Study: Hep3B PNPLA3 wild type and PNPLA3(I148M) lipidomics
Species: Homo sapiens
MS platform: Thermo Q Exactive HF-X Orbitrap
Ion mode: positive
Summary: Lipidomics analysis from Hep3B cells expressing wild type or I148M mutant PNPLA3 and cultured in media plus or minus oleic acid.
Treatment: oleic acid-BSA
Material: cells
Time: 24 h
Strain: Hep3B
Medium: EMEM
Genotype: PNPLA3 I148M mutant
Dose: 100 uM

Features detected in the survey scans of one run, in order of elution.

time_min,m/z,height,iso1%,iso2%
11.27,651.5349,4.5e6,45,-
11.27,885.5462,1.9e6,-,-
11.27,758.2019,1.8e6,133,-
11.27,1671.1426,1.8e6,97,-
11.27,1463.1555,1.1e6,-,-
11.29,214.3631,3.2e6,-,-
11.29,842.5681,2.9e6,-,-
11.29,820.5872,1.4e6,-,-
11.29,716.5503,1.0e6,-,-
11.30,1603.0794,5.7e6,75,42
11.30,506.4930,3.0e6,-,-
11.30,843.5732,2.8e6,-,-
11.30,1576.0564,2.8e6,75,-
11.32,1480.0378,6.1e6,102,77
11.32,1472.0665,4.8e6,83,99
11.32,1548.0999,4.8e6,-,-
11.32,524.5037,2.2e6,-,-
11.33,752.5011,5.6e6,-,-
11.33,764.7081,5.3e6,-,-
11.33,758.4649,3.2e6,-,-
11.33,1456.0380,3.1e6,133,-
11.33,1574.1170,2.7e6,116,-
11.33,1503.0452,2.6e6,-,-
11.33,765.7276,2.5e6,-,-
11.33,753.4917,2.2e6,-,-
11.33,1521.0884,2.0e6,-,-
11.33,801.9077,1.5e6,-,-
11.33,734.6683,1.2e6,-,-
11.33,796.5250,1.2e6,-,-
11.36,1627.0808,3.8e6,119,87
11.36,551.5031,2.3e6,-,-
11.36,550.4919,1.1e6,-,-
11.38,653.5497,6.1e6,45,-
11.38,1528.0578,2.6e6,126,-
11.38,913.5794,2.3e6,-,-
11.39,1645.1263,6.2e6,93,55
11.39,1649.0838,2.6e6,94,-
11.39,1576.1248,1.9e6,-,-
11.39,1619.1099,1.7e6,97,-
11.39,603.2920,1.0e6,-,-
